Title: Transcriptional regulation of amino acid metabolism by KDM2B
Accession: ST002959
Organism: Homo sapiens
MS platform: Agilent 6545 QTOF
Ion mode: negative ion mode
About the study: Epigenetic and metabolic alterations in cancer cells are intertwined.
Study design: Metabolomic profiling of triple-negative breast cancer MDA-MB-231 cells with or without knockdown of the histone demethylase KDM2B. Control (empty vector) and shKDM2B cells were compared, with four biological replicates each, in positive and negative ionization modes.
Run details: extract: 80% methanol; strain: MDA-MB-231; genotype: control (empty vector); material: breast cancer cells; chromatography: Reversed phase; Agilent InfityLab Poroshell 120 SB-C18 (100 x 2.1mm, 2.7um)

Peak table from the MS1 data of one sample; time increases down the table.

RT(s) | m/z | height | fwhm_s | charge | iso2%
179 | 313.0791 | 1.3e5 | 4 | - | -
179 | 330.0697 | 9.6e4 | 4 | 1 | -
179 | 557.1369 | 8.2e4 | 3 | - | -
179 | 165.0205 | 6.6e4 | 5 | - | -
179 | 357.1054 | 5.4e4 | 4 | - | -
179 | 351.0354 | 4.6e4 | 5 | - | -
179 | 534.1695 | 4.5e4 | 3 | - | -
179 | 397.0318 | 4.3e4 | 5 | - | -
180 | 667.1731 | 1.9e5 | 6 | 1 | -
180 | 550.1651 | 1.4e5 | 3 | 1 | -
180 | 302.0657 | 1.2e5 | 4 | - | -
180 | 586.1413 | 7.8e4 | 4 | - | -
180 | 596.1710 | 5.7e4 | 4 | 1 | -
180 | 85.0281 | 5.2e4 | 4 | - | -
180 | 447.1191 | 3.9e4 | 4 | - | -
181 | 318.0608 | 3.4e5 | 4 | 1 | -
181 | 328.0895 | 1.8e5 | 3 | 1 | -
181 | 507.1396 | 1.5e5 | 5 | 1 | -
181 | 350.0717 | 7.1e4 | 4 | - | -
181 | 358.1001 | 5.3e4 | 4 | - | -
181 | 380.0620 | 4.1e4 | 4 | - | -
182 | 360.0722 | 2.9e5 | 4 | 1 | -
182 | 194.0347 | 8.8e4 | 31 | - | -
182 | 314.1361 | 3.7e4 | 9 | - | -
183 | 249.0549 | 3.7e5 | 4 | - | -
183 | 376.0667 | 5.6e4 | 4 | 1 | -
183 | 187.1080 | 1.1e5 | 4 | - | -
183 | 116.0339 | 1.1e5 | 77 | - | -
183 | 245.1142 | 1.0e5 | 5 | 1 | -
183 | 449.1052 | 6.9e4 | 6 | 1 | -
183 | 489.1295 | 6.1e4 | 4 | 1 | -
183 | 285.0317 | 5.1e4 | 5 | - | -
183 | 315.1197 | 3.9e4 | 7 | - | -
184 | 160.0605 | 1.9e5 | 4 | - | -
184 | 316.8983 | 7.9e4 | 5 | - | -
184 | 317.1355 | 4.1e4 | 4 | - | -
184 | 114.0546 | 2.8e5 | 5 | - | -
184 | 260.0208 | 1.1e5 | 5 | 1 | -
184 | 224.0230 | 6.5e4 | 6 | - | -
184 | 249.9923 | 6.4e4 | 5 | - | -
